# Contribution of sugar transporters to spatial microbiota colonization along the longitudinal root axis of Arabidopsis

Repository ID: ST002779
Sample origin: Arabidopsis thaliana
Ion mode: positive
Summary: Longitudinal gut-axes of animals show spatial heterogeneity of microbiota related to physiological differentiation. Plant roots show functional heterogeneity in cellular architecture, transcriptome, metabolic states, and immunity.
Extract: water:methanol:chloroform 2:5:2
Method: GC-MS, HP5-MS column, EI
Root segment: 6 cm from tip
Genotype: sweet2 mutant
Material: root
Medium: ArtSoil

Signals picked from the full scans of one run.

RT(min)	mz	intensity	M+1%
13.79	257.1	1.6e3	-
13.81	215.0	2.2e3	-
13.82	65.0	2.1e3	-
13.82	120.0	6.9e3	-
13.82	121.0	7.2e3	-
13.82	91.0	3.3e3	-
13.82	94.0	1.9e3	-
13.83	214.1	9.3e3	-
13.83	93.0	2.7e3	-
13.83	92.0	1.1e3	-
13.83	216.1	1.3e3	-
13.84	82.0	1.6e3	-
13.84	156.0	1.6e3	-
13.84	218.0	2.1e3	-
13.84	219.0	1.2e3	-
13.84	128.0	7.8e3	-
13.84	244.1	6.1e3	27
13.84	258.1	3.6e3	28
13.84	172.0	2.6e3	-
13.84	154.0	1.5e3	-
13.84	186.0	1.2e3	-
13.84	68.0	1.2e3	-
13.84	346.1	1.2e3	28
13.85	302.1	4.0e3	28
13.85	276.1	2.2e3	31
13.85	227.0	1.1e3	-
13.85	392.2	4.7e3	33
13.86	205.0	2.0e3	-
13.87	204.0	6.5e3	-
13.88	430.1	2.3e3	-
13.88	431.1	1.8e3	27
13.89	221.0	3.7e3	-
13.89	355.0	3.2e3	36
13.89	281.0	2.6e3	-
13.89	429.1	5.3e3	-
13.89	222.0	1.2e3	-
13.89	341.0	2.4e3	-
13.90	357.0	1.2e3	-
13.91	224.1	1.5e3	-
13.92	118.0	3.8e3	-
13.92	270.1	2.7e3	28
13.92	305.1	2.0e3	-
13.92	246.1	4.1e3	27
13.92	230.0	1.7e3	-
13.92	255.0	1.5e3	27
13.92	360.1	1.1e3	-
13.93	299.0	1.3e3	33
13.94	140.0	2.2e3	-
13.95	392.1	1.1e3	-
13.96	193.0	1.9e3	-
13.97	142.1	3.3e3	-
13.97	174.0	1.9e3	-
13.97	191.1	7.1e3	21
13.97	218.0	1.8e3	-
13.97	199.0	1.6e3	-
13.99	157.0	2.3e3	-
13.99	256.1	1.1e3	-
13.99	258.0	2.2e3	-
14.00	292.1	1.8e3	-
14.00	219.0	1.4e3	-
14.00	189.0	1.8e3	-
14.01	221.0	5.9e3	25
14.01	333.1	3.2e3	32
14.01	215.0	2.2e3	-
14.01	171.0	1.5e3	-
14.01	141.0	1.4e3	-
14.01	99.0	1.3e3	-
14.01	257.0	7.3e3	-
14.01	183.0	7.1e3	-
14.01	305.1	6.8e3	27
14.01	129.0	6.2e3	-
14.01	67.0	4.9e3	-
14.01	231.1	4.1e3	26
14.01	143.0	2.9e3	-
14.01	229.0	2.8e3	18
14.01	185.0	2.3e3	-
14.01	301.0	2.3e3	24
14.01	303.1	2.1e3	-
14.01	259.0	2.0e3	25
14.01	163.0	1.7e3	-
14.01	190.0	1.6e3	-
14.01	331.0	1.5e3	30
14.01	151.0	1.2e3	-
14.01	245.0	1.2e3	-
14.01	201.0	1.1e3	-
14.01	465.2	7.5e3	45
14.01	217.1	4.8e3	-
14.01	285.1	2.7e3	30
14.01	319.1	2.4e3	-
14.01	92.9	1.4e3	-
14.01	111.0	1.3e3	-
14.08	110.0	2.1e3	-
14.08	258.2	9.8e3	26
14.08	132.0	9.1e3	-
14.08	160.1	2.4e3	-
14.08	346.1	1.1e3	-
14.08	129.0	7.2e3	-
14.08	145.0	5.2e3	-
14.08	95.0	1.5e3	-
14.09	257.1	1.6e3	-
